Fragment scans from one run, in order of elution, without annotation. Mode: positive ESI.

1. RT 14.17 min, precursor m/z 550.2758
|mass/charge|intensity|
|---:|---:|
|532.409|53|
|449.153|1000|
|393.090|606|

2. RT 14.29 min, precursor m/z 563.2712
|mass/charge|intensity|
|---:|---:|
|555.594|84|
|551.955|160|
|548.964|68|
|546.393|88|
|545.193|269|
|535.295|63|
|527.521|94|
|521.251|75|
|518.296|1000|
|517.536|79|
|507.278|221|
|505.267|50|
|500.266|68|
|479.399|87|
|468.223|52|
|464.908|63|
|447.220|68|
|434.189|117|
|433.295|52|
|390.237|57|
|319.239|62|

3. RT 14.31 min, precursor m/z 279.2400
|mass/charge|intensity|
|---:|---:|
|262.197|122|
|261.176|1000|
|244.197|42|
|243.173|273|
|233.187|121|
|223.114|78|
|219.148|59|
|209.136|56|
|205.131|63|
|195.144|47|
|181.183|42|
|179.127|54|
|165.169|62|
|163.077|51|
|153.104|146|
|151.092|61|
|149.036|57|
|137.144|91|
|135.092|226|
|127.064|305|
|123.074|74|
|109.067|79|
|95.089|67|
|81.117|41|

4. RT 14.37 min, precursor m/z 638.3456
|mass/charge|intensity|
|---:|---:|
|621.369|205|
|620.475|73|
|583.216|51|
|582.256|1000|
|581.345|193|
|447.149|49|
|432.056|64|

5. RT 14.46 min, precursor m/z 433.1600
|mass/charge|intensity|
|---:|---:|
|416.282|76|
|415.324|99|
|414.486|44|
|377.086|1000|
|335.254|44|
|322.939|237|
|320.974|529|
|279.108|204|
|244.920|150|
|226.981|44|
|223.092|82|
|215.141|120|

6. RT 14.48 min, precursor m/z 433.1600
|mass/charge|intensity|
|---:|---:|
|424.151|40|
|416.266|89|
|415.327|135|
|388.198|58|
|378.058|52|
|377.096|1000|
|353.241|59|
|335.165|109|
|322.931|163|
|321.000|576|
|318.932|52|
|279.091|254|
|244.961|150|
|227.052|59|
|222.997|100|
|215.174|87|
|187.091|41|

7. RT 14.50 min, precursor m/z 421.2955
|mass/charge|intensity|
|---:|---:|
|413.217|44|
|404.234|302|
|403.320|678|
|389.411|92|
|376.361|541|
|375.183|86|
|367.391|66|
|361.226|259|
|351.133|46|
|315.360|62|
|307.359|59|
|305.259|52|
|285.338|76|
|276.205|519|
|260.185|41|
|239.201|147|
|218.196|534|
|201.105|46|
|188.170|246|
|172.095|1000|
|171.050|80|
|155.169|245|
|135.163|63|
|125.102|108|
|124.096|52|
|111.119|76|
|109.106|52|

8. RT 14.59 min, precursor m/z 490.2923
|mass/charge|intensity|
|---:|---:|
|481.196|93|
|479.063|59|
|473.325|356|
|472.121|266|
|455.329|92|
|445.453|241|
|427.321|87|
|417.514|96|
|416.420|53|
|284.148|71|
|195.046|1000|
|116.977|45|

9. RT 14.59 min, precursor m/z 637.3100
|mass/charge|intensity|
|---:|---:|
|637.311|314|
|581.249|1000|
|525.185|202|
|393.090|67|

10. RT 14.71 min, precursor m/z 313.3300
|mass/charge|intensity|
|---:|---:|
|172.172|852|
|142.161|1000|

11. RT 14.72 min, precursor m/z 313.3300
|mass/charge|intensity|
|---:|---:|
|296.184|44|
|295.269|168|
|241.128|56|
|239.088|113|
|205.171|361|
|172.160|958|
|148.975|115|
|142.119|1000|

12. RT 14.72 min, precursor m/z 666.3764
|mass/charge|intensity|
|---:|---:|
|621.317|1000|
|565.251|68|
|509.191|553|
|453.128|218|
|433.159|283|
|377.097|42|
|335.180|76|
|279.118|206|
|271.209|115|
|223.054|199|
|215.145|58|
|147.118|41|

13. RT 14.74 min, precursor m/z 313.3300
|mass/charge|intensity|
|---:|---:|
|295.237|137|
|267.284|41|
|241.189|40|
|239.157|72|
|205.057|341|
|172.148|906|
|149.000|100|
|142.137|1000|
|91.052|88|

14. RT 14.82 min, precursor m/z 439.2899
|mass/charge|intensity|
|---:|---:|
|422.246|137|
|421.263|1000|
|411.380|72|
|403.303|40|
|393.278|98|
|231.132|56|

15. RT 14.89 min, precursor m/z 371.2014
|mass/charge|intensity|
|---:|---:|
|355.792|56|
|355.102|1000|
|354.229|51|
|353.205|204|
|329.025|307|
|326.405|56|
|315.131|197|
|311.195|50|
|299.306|46|
|268.249|89|
|259.186|353|
|241.225|107|
|195.039|53|
|147.079|101|
|129.134|129|

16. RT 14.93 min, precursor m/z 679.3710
|mass/charge|intensity|
|---:|---:|
|662.398|1000|
|661.462|643|
|660.000|205|
|652.963|210|
|651.116|92|
|644.906|78|
|644.095|53|
|643.133|61|
|637.487|56|
|629.652|170|
|622.906|309|
|621.225|93|
|619.389|106|
|616.921|147|
|602.522|80|
|597.231|114|
|593.366|163|
|566.284|95|
|558.107|81|
|554.228|58|
|539.424|183|
|527.691|72|
|519.388|84|
|505.498|56|
|472.035|125|
|440.344|104|
|438.300|71|
|405.320|77|
|403.360|183|
|396.022|75|
|382.235|64|
|366.281|125|
|345.921|57|
|305.310|160|
|238.260|142|
|164.030|70|

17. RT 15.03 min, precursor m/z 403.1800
|mass/charge|intensity|
|---:|---:|
|395.348|55|
|386.375|112|
|385.297|567|
|376.360|57|
|375.329|69|
|367.265|131|
|359.109|53|
|358.187|81|
|351.842|74|
|347.127|1000|
|345.405|61|
|343.243|117|
|331.255|94|
|329.213|104|
|326.122|63|
|311.324|59|
|283.820|92|
|277.060|44|

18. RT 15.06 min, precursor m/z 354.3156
|mass/charge|intensity|
|---:|---:|
|337.227|416|
|336.269|731|
|334.062|48|
|324.262|42|
|322.353|57|
|319.391|81|
|318.280|357|
|312.348|82|
|310.188|118|
|309.359|198|
|307.988|184|
|296.332|616|
|295.023|53|
|291.309|58|
|290.174|53|
|284.190|42|
|282.186|378|
|280.068|101|
|278.003|60|
|270.081|60|
|269.010|92|
|267.006|235|
|264.100|77|
|178.974|83|
|175.086|576|
|165.142|82|
|109.057|45|
|103.042|1000|

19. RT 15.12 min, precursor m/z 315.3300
|mass/charge|intensity|
|---:|---:|
|298.235|120|
|297.196|962|
|292.964|45|
|287.300|84|
|283.238|48|
|279.282|108|
|274.109|52|
|273.261|131|
|272.137|47|
|271.304|56|
|269.277|434|
|255.246|154|
|243.168|109|
|242.194|72|
|229.245|59|
|202.805|57|
|201.220|45|
|187.132|273|
|173.183|963|
|172.179|503|
|171.136|41|
|144.190|233|
|143.091|1000|
|142.060|696|
|137.023|42|
|117.065|69|

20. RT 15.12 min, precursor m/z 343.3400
|mass/charge|intensity|
|---:|---:|
|325.045|603|
|313.009|1000|
|93.104|197|

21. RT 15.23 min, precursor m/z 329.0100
|mass/charge|intensity|
|---:|---:|
|253.000|44|
|176.991|122|
|174.994|281|
|98.985|1000|

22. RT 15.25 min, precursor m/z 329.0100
|mass/charge|intensity|
|---:|---:|
|311.273|198|
|268.284|74|
|252.999|1000|
|250.992|716|
|177.009|74|
|175.043|125|

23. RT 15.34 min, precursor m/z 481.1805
|mass/charge|intensity|
|---:|---:|
|481.180|354|
|425.117|1000|
|369.186|101|
|369.054|100|
|313.123|96|
|195.044|452|
|165.033|75|

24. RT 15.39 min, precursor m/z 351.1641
|mass/charge|intensity|
|---:|---:|
|295.091|1000|
|277.089|660|
|259.078|216|
|249.093|71|
|233.063|149|
|231.084|89|
|221.099|74|
|201.048|254|
|193.067|814|
|133.030|80|

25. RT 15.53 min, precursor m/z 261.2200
|mass/charge|intensity|
|---:|---:|
|243.176|1000|
|233.229|77|
|219.157|49|
|205.210|48|
|191.181|52|
|187.135|74|
|177.191|93|
|173.130|76|
|163.117|240|
|161.132|71|
|153.111|111|
|149.082|115|
|147.122|54|
|135.122|101|
|121.075|59|

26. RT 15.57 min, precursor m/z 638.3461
|mass/charge|intensity|
|---:|---:|
|582.252|1000|
|581.248|125|
|526.189|241|
|525.185|65|
|394.094|63|
|393.090|101|

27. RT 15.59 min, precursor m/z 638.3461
|mass/charge|intensity|
|---:|---:|
|621.383|240|
|583.412|46|
|582.303|1000|
|581.314|162|

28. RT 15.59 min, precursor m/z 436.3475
|mass/charge|intensity|
|---:|---:|
|381.723|66|
|298.203|59|
|214.894|74|
|212.948|99|
|210.951|143|
|178.826|73|
|150.013|70|
|98.985|1000|
|98.032|62|
|92.108|61|

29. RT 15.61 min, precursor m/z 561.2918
|mass/charge|intensity|
|---:|---:|
|561.289|252|
|503.237|1000|
|447.174|72|

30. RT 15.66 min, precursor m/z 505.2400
|mass/charge|intensity|
|---:|---:|
|505.244|1000|
|487.321|19|
|449.181|463|
|448.177|275|
|447.175|34|
|373.206|23|
|369.187|84|
|355.197|103|
|354.194|76|
|353.190|41|
|316.141|25|
|313.123|29|
|299.134|21|
|298.131|24|
|219.106|155|
|218.104|363|
|217.101|453|
|165.033|40|
|149.038|39|
|108.046|38|

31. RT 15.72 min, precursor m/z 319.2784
|mass/charge|intensity|
|---:|---:|
|319.279|542|
|302.209|127|
|301.149|1000|
|291.248|75|
|283.253|159|
|274.196|47|
|273.232|46|
|263.107|88|
|259.208|48|
|257.266|163|
|151.051|757|
|133.130|154|
|89.020|106|

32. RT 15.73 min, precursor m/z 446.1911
|mass/charge|intensity|
|---:|---:|
|417.163|1000|
|361.100|370|
|335.181|246|
|305.037|188|
|297.128|51|
|279.117|323|
|271.209|249|
|241.065|68|
|229.005|57|
|223.055|73|
|215.145|185|
|165.033|92|
|159.082|49|
|147.022|73|
|117.011|53|

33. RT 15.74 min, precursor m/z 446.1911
|mass/charge|intensity|
|---:|---:|
|417.122|1000|
|361.069|123|
|353.177|82|
|335.153|131|
|241.138|130|

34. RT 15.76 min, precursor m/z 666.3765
|mass/charge|intensity|
|---:|---:|
|621.316|1000|
|565.254|75|
|509.190|539|
|453.127|233|
|433.159|282|
|377.094|46|
|335.180|94|
|279.117|214|
|271.208|119|
|223.054|188|
|215.145|64|
|147.118|43|

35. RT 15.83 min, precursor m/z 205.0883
|mass/charge|intensity|
|---:|---:|
|187.073|154|
|175.151|51|
|163.994|44|
|163.135|159|
|149.046|1000|
|109.132|93|

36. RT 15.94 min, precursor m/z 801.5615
|mass/charge|intensity|
|---:|---:|
|784.523|279|
|783.472|112|
|769.208|53|
|758.178|51|
|728.477|52|
|523.366|93|
|478.832|40|
|219.101|1000|
|203.139|87|

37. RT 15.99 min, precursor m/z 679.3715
|mass/charge|intensity|
|---:|---:|
|670.862|207|
|662.487|1000|
|661.525|736|
|660.854|283|
|660.108|79|
|657.625|124|
|652.210|101|
|648.616|86|
|644.810|313|
|635.229|99|
|623.657|172|
|621.264|167|
|619.147|277|
|617.520|124|
|616.471|226|
|609.802|70|
|599.358|93|
|594.444|70|
|581.597|213|
|575.214|123|
|574.597|156|
|563.496|64|
|537.282|188|
|475.340|110|
|465.219|109|
|435.501|74|
|432.494|178|
|427.239|76|
|387.329|79|
|382.342|119|
|376.794|67|
|344.874|89|
|274.113|76|
|265.158|113|
|225.186|76|
|184.111|220|

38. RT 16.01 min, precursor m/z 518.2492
|mass/charge|intensity|
|---:|---:|
|509.375|90|
|507.031|54|
|501.359|1000|
|500.273|430|
|485.257|49|
|483.313|122|
|473.279|99|
|460.427|112|
|458.425|82|
|457.335|96|
|455.312|230|
|434.283|51|
|418.349|43|
|354.708|43|
|239.189|52|

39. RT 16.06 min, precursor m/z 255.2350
|mass/charge|intensity|
|---:|---:|
|238.238|46|
|237.203|1000|
|219.268|516|
|205.252|75|
|199.119|257|
|195.125|99|
|191.181|48|
|185.215|76|
|177.110|65|
|171.223|43|
|163.211|78|
|151.195|43|
|149.113|94|
|141.153|52|
|135.138|53|
|127.163|65|
|123.159|92|
|81.105|71|

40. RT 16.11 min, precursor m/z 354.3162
|mass/charge|intensity|
|---:|---:|
|344.726|44|
|337.316|469|
|336.327|565|
|325.093|74|
|322.231|42|
|319.280|124|
|318.321|108|
|309.232|172|
|298.235|59|
|296.296|86|
|285.134|47|
|280.110|40|
|275.288|53|
|270.267|52|
|267.017|472|
|266.200|51|
|263.294|69|
|255.215|40|
|175.062|719|
|103.126|1000|

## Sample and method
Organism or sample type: Mus musculus
Instrument: LTQ Orbitrap Velos
Preparation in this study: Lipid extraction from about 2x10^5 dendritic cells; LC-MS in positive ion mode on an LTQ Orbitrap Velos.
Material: dendritic cells
Time: 8 h
Treatment: mock inoculum
Method: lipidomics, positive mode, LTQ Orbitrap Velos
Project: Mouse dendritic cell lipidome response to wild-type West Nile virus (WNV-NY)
